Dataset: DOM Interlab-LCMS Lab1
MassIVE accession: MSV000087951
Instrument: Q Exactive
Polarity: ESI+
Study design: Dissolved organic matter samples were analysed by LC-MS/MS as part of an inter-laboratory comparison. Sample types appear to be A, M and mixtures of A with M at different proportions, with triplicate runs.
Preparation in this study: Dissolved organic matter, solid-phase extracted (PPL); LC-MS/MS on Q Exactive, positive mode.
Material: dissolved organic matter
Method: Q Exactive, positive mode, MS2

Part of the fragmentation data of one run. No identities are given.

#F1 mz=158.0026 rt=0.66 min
Ion m/z | rel_int
125.003 | 100
106.992 | 96
97.008 | 50
78.997 | 22
158.003 | 4
130.017 | 3
130.008 | 1
102.022 | 1

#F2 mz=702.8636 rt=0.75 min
Ion m/z | rel_int
226.952 | 100
158.964 | 53
90.977 | 39
362.927 | 19
430.914 | 4
294.939 | 4

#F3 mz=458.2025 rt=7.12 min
Ion m/z | rel_int
363.145 | 100
391.134 | 99
331.119 | 89
409.146 | 87
303.124 | 74
423.157 | 68
349.129 | 63
391.178 | 59
345.134 | 56
317.140 | 56
271.097 | 56
243.102 | 52
381.154 | 49
285.113 | 47
345.172 | 47
373.167 | 47
423.217 | 45
363.183 | 45
331.155 | 45
359.151 | 45
313.108 | 45
215.107 | 45

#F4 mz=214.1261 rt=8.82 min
Ion m/z | rel_int
102.001 | 100
214.126 | 55

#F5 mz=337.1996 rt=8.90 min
Ion m/z | rel_int
337.200 | 100
305.176 | 16
123.081 | 11
245.154 | 9
217.123 | 9
259.133 | 9
109.065 | 9
231.139 | 9
287.165 | 8
259.170 | 8
305.139 | 8
199.112 | 8
245.117 | 7
169.087 | 7
119.086 | 7
133.101 | 7
95.086 | 7
277.180 | 7
121.101 | 7
145.101 | 7
81.070 | 7
107.086 | 7
